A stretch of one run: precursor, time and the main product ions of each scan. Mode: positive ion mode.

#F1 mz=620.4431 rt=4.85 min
strong (>30%): 620.442
medium (5-30%): 540.004
weak (<5%): 413.978 477.984 558.015

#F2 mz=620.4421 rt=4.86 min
strong (>30%): 620.443
weak (<5%): 455.985 477.988 540.005

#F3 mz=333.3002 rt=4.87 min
strong (>30%): 89.055 113.128 119.079 133.082 149.061 151.094 212.232
medium (5-30%): 83.083 86.098 90.059 91.069 120.086 125.137 150.080 151.070 152.096 178.132 214.240 240.275 250.047 251.161 292.894 308.897 329.121 331.236

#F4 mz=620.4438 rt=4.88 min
strong (>30%): 620.443
medium (5-30%): 540.006
weak (<5%): 321.240 477.991

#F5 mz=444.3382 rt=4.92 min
strong (>30%): 444.339
medium (5-30%): 259.034 315.097 333.107 389.170
weak (<5%): 179.065 343.166 371.158 390.176

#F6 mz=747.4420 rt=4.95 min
strong (>30%): 445.234
medium (5-30%): 446.237
weak (<5%): 133.083 179.064 259.032 315.100 333.105 389.170 390.168 447.242

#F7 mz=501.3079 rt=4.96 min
strong (>30%): 421.352
medium (5-30%): 89.054 124.987 133.084 177.109 183.026 183.210 195.121 239.149 422.355 498.320 499.310 499.371
weak (<5%): 90.056 97.098 123.098 149.053 151.090 179.111 221.136 227.240 228.223 240.148 271.260 315.283 377.333 409.099 415.185 423.368 424.381 441.348 471.335 478.261 481.345 492.549 499.175

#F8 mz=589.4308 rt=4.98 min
strong (>30%): 589.427
weak (<5%): 109.017 139.099 195.057 221.087 257.154 277.222 289.048 293.225 301.288 315.755 355.304 356.203 383.126 385.202 399.295 409.348 411.365 429.324 455.871 466.328 469.345 470.354 481.248 490.355 505.367 509.321 509.405 510.421 545.516 584.250 586.327 586.458 587.094 587.398 587.549

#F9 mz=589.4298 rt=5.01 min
strong (>30%): 589.429
medium (5-30%): 509.405
weak (<5%): 89.055 97.106 133.080 169.127 177.113 184.212 195.118 219.134 239.079 257.072 265.160 271.264 315.290 327.198 328.206 360.315 409.340 410.341 469.351 507.321 510.398 523.340 527.427 528.425 535.524 547.150 558.055 559.012 559.141 586.272 586.470 587.366 587.416

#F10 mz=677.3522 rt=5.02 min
strong (>30%): 677.351
weak (<5%): 337.105 365.135 366.141 557.402 558.403 558.444 675.422

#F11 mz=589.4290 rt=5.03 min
strong (>30%): 589.428
medium (5-30%): 409.348 509.405
weak (<5%): 89.055 133.083 137.132 161.130 177.113 193.082 194.051 205.160 221.133 257.068 261.081 271.262 284.176 293.211 315.289 327.207 369.223 399.250 410.349 411.349 427.363 465.374 498.769 510.415 578.139 582.329 584.754 586.063 586.306 586.428 587.296 587.379 587.404

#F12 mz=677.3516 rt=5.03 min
strong (>30%): 677.351
weak (<5%): 365.130 557.399 558.406 597.457 598.459

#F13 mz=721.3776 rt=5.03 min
strong (>30%): 721.378
weak (<5%): 155.106 601.433 603.427 622.446 641.479 719.419 719.498 719.725

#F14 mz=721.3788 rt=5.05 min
strong (>30%): 721.378
weak (<5%): 177.112 303.206 337.104 459.268 601.426 603.429 619.435 620.441 621.449 633.336 641.415 641.489 642.478 719.419

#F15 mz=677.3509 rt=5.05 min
strong (>30%): 677.351
weak (<5%): 133.082 133.969 266.206 337.103 338.115 348.287 349.292 355.286 365.135 366.130 415.241 544.215 557.397 558.404 577.436 597.452 597.524 645.736 674.419 674.948 675.356 675.427 675.468

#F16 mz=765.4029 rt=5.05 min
strong (>30%): 765.405
weak (<5%): 177.107 404.224 437.267 445.232 645.458 646.464 648.471 663.465 664.469 664.509 665.492 666.486 670.543 685.507 686.516 687.542 763.444 763.532 763.603

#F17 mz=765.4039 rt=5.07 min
strong (>30%): 765.404
weak (<5%): 193.110 287.139 326.193 355.267 366.050 370.306 418.197 427.221 645.458 646.470 646.505 664.469 665.481 685.524 686.518 707.477 708.511 743.446 756.650 761.482 763.490 763.615

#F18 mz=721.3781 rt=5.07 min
strong (>30%): 721.378
weak (<5%): 89.051 90.052 133.083 134.091 177.109 221.142 223.096 258.013 265.169 287.151 337.106 365.131 397.187 415.275 513.372 557.415 601.424 602.382 602.433 620.447 621.448 633.327 641.476 642.524 665.373 718.486 719.460 719.798

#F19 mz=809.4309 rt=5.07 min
strong (>30%): 809.430
medium (5-30%): 427.209
weak (<5%): 133.082 177.109 203.048 230.101 251.131 263.147 271.263 279.114 304.306 337.106 364.174 411.326 429.323 455.199 463.303 465.380 496.805 497.277 498.255 529.391 552.349 577.815 689.471 707.501 708.498 709.501 710.493 721.385 729.531 730.543 805.376 805.472 805.529 807.498

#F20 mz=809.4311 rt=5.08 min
strong (>30%): 809.431
medium (5-30%): 427.208
weak (<5%): 123.033 177.120 226.072 279.124 297.242 304.226 313.173 316.688 329.277 413.259 428.039 428.212 449.250 457.180 458.336 465.299 490.303 530.258 587.375 662.442 689.475 689.527 702.950 708.502 709.492 718.403 729.545 730.461 730.547 769.135 805.567 806.439 806.549 807.227

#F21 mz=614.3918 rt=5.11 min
strong (>30%): 614.395
medium (5-30%): 85.097 99.112 133.083 162.905 175.142 179.089 191.046 199.052 208.133 209.095 217.093 232.126 265.154 276.163 283.172 307.184 393.360 411.291 413.309 413.352 427.205 429.267 439.322 441.140 479.246 529.302 531.398 565.321 571.314 574.397 577.355 597.673 603.887 611.880 612.653

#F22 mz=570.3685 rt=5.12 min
strong (>30%): 570.364
medium (5-30%): 567.332
weak (<5%): 87.037 123.108 133.080 177.107 217.038 222.114 251.182 271.136 289.085 313.241 317.214 329.308 350.274 360.024 399.287 468.222 472.283 472.784 476.309 491.322 497.235 509.407 511.252 517.237 536.423 537.285 539.999 540.684 554.307 565.345 567.603 567.907 568.327 568.382

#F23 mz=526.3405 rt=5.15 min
strong (>30%): 526.339
weak (<5%): 111.111 125.089 133.080 169.049 193.122 199.121 210.089 211.147 217.041 245.066 257.036 308.218 325.214 331.177 367.212 387.253 407.300 428.769 443.324 448.328 467.360 481.336 506.341 511.337 523.367 523.853 524.354

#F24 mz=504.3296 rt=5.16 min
strong (>30%): 504.328
medium (5-30%): 501.373 502.380
weak (<5%): 115.071 154.083 177.112 195.122 197.218 210.114 218.055 223.272 233.128 252.877 279.252 299.196 314.989 335.213 352.252 355.209 395.221 427.313 441.224 441.295 457.343 464.174 464.322 465.304 465.339 468.265 471.822 481.258 493.332 493.837 494.825

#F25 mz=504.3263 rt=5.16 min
strong (>30%): 504.327
medium (5-30%): 144.076 501.378 502.385
weak (<5%): 85.094 99.112 133.079 136.049 155.082 175.096 177.107 187.006 199.129 205.161 209.149 231.080 232.123 237.155 255.149 308.226 309.187 333.197 365.135 387.321 395.218 427.373 443.350 446.376 465.212 483.123 486.920 489.385 491.686 493.843 497.811 501.813

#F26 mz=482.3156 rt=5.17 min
strong (>30%): 482.314
weak (<5%): 117.086 133.082 140.110 144.069 177.109 188.106 217.123 221.111 254.142 277.216 279.073 286.203 308.224 320.011 327.318 373.219 378.208 393.175 399.315 409.217 434.369 443.131 443.342 453.698 459.349 462.407 464.886 468.405 471.331 473.268 479.265 479.311 479.350 479.840 480.328

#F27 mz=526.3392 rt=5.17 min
strong (>30%): 526.342
medium (5-30%): 133.093 210.107 225.009 276.155 395.232 428.320 443.338 471.234 486.280 517.167 523.400 523.599 524.349
weak (<5%): 187.111 188.098 197.151 202.130 211.094 217.188 269.221 292.246 297.251 299.235 319.191 320.224 325.213 327.196 335.232 353.271 403.209 471.294 479.360 507.399 524.318 524.402

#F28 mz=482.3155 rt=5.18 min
strong (>30%): 482.314
weak (<5%): 89.056 133.088 144.072 146.090 154.080 155.097 167.071 177.109 187.158 188.104 232.135 241.256 254.134 283.175 287.203 318.162 320.702 351.201 373.724 374.235 395.376 403.243 403.281 421.357 437.232 479.263 479.307 479.343 479.801 480.270 480.305 480.353

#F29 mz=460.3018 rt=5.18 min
strong (>30%): 460.299
medium (5-30%): 457.352
weak (<5%): 85.093 89.055 133.081 141.123 153.088 155.097 166.089 167.100 177.112 178.160 185.088 188.003 199.126 201.083 207.054 221.146 239.139 254.137 311.201 329.179 413.337 415.354 417.302 418.295 423.271 425.336 439.334 440.389 446.326 449.306 456.919 458.293 458.354 458.392

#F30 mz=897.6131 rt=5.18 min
strong (>30%): 897.612
weak (<5%): 89.054 133.083 159.101 165.088 168.105 227.023 263.205 279.183 289.215 292.984 311.131 369.300 377.236 399.332 471.230 472.228 473.233 484.020 517.342 579.239 636.441 663.424 675.265 712.655 725.594 730.918 754.104 817.529 818.514 880.205 893.554 893.593 894.551 894.638 895.529

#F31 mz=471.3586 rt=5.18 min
strong (>30%): 80.942 177.108 453.338 454.337 455.349 468.344 469.326
medium (5-30%): 83.082 89.057 131.079 133.083 153.089 190.116 219.119 221.142 227.122 232.133 233.143 245.155 255.203 257.153 277.072 283.244 330.236 333.196 350.284 370.113 373.719 397.352 412.011 435.326 452.276 459.541 466.350 468.299 469.287

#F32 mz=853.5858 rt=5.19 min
strong (>30%): 853.587
weak (<5%): 347.328 376.687 471.234 748.317 849.629 849.697 850.649 852.082

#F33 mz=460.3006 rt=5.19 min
strong (>30%): 460.301
medium (5-30%): 457.349 457.800 458.356
weak (<5%): 85.058 89.055 93.061 109.062 111.118 153.089 159.081 173.129 177.104 177.131 179.104 205.151 217.155 217.203 229.198 242.168 243.176 251.171 265.217 285.270 305.209 311.193 315.240 334.194 375.205 379.177 387.324 389.298 394.378 435.306 444.380 455.380

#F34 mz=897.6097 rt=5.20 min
strong (>30%): 897.612
medium (5-30%): 369.295 471.230
weak (<5%): 121.098 124.072 216.995 217.038 255.204 265.103 267.158 318.189 414.295 422.369 460.353 472.244 473.227 474.255 495.366 496.327 527.130 564.311 565.337 569.401 627.413 673.377 815.479 817.564 852.611 853.485 893.553 893.581 894.572 894.618 894.671 895.031 895.575

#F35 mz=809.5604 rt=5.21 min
strong (>30%): 809.560
weak (<5%): 337.110 401.227 471.230 481.193 550.108 806.587 807.526 807.620

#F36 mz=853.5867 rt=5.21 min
strong (>30%): 853.584
weak (<5%): 97.096 133.061 133.082 156.085 172.056 195.122 221.136 291.262 314.158 318.150 347.318 350.175 369.194 380.136 381.108 381.316 383.204 396.137 411.376 429.275 455.354 471.238 473.251 496.358 513.320 537.295 737.279 760.455 809.483 848.882 849.085 849.690 850.494 850.549 851.522

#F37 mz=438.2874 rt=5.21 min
strong (>30%): 438.287
medium (5-30%): 435.787
weak (<5%): 80.050 87.039 89.059 97.097 102.058 113.124 176.092 177.096 184.998 198.972 199.109 203.164 203.188 205.158 241.187 285.207 287.279 298.140 321.237 344.177 361.797 369.187 371.130 385.142 395.005 421.348 435.151 436.324

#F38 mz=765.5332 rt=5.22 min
strong (>30%): 765.533
weak (<5%): 761.587

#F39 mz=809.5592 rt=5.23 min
strong (>30%): 809.560
weak (<5%): 114.060 133.082 157.059 194.134 209.079 279.240 337.108 416.783 446.241 449.301 471.236 485.316 488.375 493.328 495.256 497.292 498.237 525.987 714.532 721.474 729.543 734.097 740.145 751.497 765.203 781.489 794.464 805.458 805.617 806.289 806.467 806.513 806.601 807.490 807.552

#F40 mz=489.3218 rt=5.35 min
strong (>30%): 489.322
weak (<5%): 81.066 89.052 100.081 128.073 141.048 144.075 155.097 166.091 177.110 188.100 210.123 221.137 298.164 304.186 329.182 337.241 373.211 373.713 374.198 406.489 412.253 412.318 413.325 430.331 456.265 466.688 468.372 470.350 471.350 478.338 486.359 486.381 487.111 487.349 487.417

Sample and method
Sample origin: Homo sapiens
Mass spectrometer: maXis
Sample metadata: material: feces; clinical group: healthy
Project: DrugMetabolism
